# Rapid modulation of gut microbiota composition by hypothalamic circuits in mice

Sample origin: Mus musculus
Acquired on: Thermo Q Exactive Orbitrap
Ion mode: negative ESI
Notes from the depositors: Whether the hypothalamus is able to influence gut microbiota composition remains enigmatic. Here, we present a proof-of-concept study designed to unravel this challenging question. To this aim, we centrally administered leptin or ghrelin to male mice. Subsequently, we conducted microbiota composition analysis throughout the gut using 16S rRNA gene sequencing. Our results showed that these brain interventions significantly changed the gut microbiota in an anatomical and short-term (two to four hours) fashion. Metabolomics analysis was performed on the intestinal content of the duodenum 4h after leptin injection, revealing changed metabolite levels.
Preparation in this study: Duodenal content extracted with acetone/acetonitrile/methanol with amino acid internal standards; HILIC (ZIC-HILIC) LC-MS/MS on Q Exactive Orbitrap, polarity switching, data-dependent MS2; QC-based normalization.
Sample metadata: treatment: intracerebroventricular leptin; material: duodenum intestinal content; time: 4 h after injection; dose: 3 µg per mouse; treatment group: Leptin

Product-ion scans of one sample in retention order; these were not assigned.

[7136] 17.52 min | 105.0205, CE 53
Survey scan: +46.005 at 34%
**8-33%** 51.845, 56.610, 67.665, 74.966, 79.422, 96.470
**above 33% of base peak** 59.014

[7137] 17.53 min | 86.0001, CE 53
**8-33%** 51.964, 56.033, 59.002, 65.049, 79.962
**above 33% of base peak** 86.000

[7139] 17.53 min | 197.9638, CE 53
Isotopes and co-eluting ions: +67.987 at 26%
**below 8%** 58.678
**8-33%** 58.420, 68.996, 116.562, 138.387, 167.524
**above 33% of base peak** 61.988

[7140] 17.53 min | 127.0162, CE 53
**below 8%** 62.005
**8-33%** 84.868
**above 33% of base peak** 82.947

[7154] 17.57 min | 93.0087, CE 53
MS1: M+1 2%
**above 33% of base peak** 62.659, 65.015, 72.521, 80.936, 89.452

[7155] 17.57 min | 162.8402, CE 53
**8-33%** 91.990, 101.023, 105.034, 105.091
**above 33% of base peak** 61.988, 162.840

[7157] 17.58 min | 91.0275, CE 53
**above 33% of base peak** 50.898, 56.068, 63.960, 79.449

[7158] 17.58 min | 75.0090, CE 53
**below 8%** 51.864
**above 33% of base peak** 75.009

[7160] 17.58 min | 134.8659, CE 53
**8-33%** 65.015, 66.010, 89.025, 104.951
**above 33% of base peak** 92.026, 134.867

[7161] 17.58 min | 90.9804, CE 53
**above 33% of base peak** 56.356, 56.420, 57.322, 59.721, 61.558, 86.436

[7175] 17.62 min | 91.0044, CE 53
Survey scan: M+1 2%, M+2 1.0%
**above 33% of base peak** 60.576, 64.811

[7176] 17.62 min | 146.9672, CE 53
**above 33% of base peak** 61.988

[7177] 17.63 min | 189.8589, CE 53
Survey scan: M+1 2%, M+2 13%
**8-33%** 189.859
**above 33% of base peak** 61.988, 143.867, 161.877

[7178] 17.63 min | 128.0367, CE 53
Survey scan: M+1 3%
**8-33%** 50.590, 53.420, 64.022, 65.807, 70.835, 83.583, 93.569
**above 33% of base peak** 128.037

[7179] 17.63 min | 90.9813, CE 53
**above 33% of base peak** 50.201, 51.158, 72.330, 75.479, 77.527, 80.824

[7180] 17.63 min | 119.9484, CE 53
**below 8%** 51.273, 61.336, 65.468, 81.698, 91.990, 96.762
**above 33% of base peak** 61.988

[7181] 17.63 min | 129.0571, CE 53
**8-33%** 52.590, 52.644, 79.064, 104.261
**above 33% of base peak** 84.944

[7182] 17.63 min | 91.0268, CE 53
**above 33% of base peak** 77.763, 88.718

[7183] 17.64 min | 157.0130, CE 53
**above 33% of base peak** 54.065, 86.871, 89.026, 91.989, 91.994, 102.932

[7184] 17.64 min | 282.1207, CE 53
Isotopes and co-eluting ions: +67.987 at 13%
**above 33% of base peak** 51.014, 54.061, 61.988, 91.988, 103.977, 109.072, 223.163

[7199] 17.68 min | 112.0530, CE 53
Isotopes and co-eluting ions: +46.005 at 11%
**below 8%** 56.238, 62.342, 63.805, 65.925, 74.118, 101.931
**above 33% of base peak** 112.053

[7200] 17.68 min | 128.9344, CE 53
**8-33%** 55.291, 58.476, 114.123
**above 33% of base peak** 84.944

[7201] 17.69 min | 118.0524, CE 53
**above 33% of base peak** 50.520, 51.917, 54.540, 72.009, 74.025

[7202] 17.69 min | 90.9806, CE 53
**above 33% of base peak** 79.104, 89.436

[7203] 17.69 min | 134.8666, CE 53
**8-33%** 65.015, 91.990, 101.023
**above 33% of base peak** 89.025, 92.026, 134.867

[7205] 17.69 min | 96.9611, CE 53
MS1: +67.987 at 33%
**below 8%** 55.920
**8-33%** 91.991
**above 33% of base peak** 78.959, 79.958, 96.961

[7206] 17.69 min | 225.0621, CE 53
**above 33% of base peak** 50.152, 61.988, 62.648, 71.737, 91.992, 100.629

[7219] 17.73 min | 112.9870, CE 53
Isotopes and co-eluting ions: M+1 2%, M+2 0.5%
**below 8%** 112.987
**above 33% of base peak** 68.996

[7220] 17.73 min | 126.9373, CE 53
**below 8%** 52.942
**8-33%** 91.992
**above 33% of base peak** 82.947

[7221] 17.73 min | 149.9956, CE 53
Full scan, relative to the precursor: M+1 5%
**above 33% of base peak** 74.032, 106.006, 113.130, 149.996
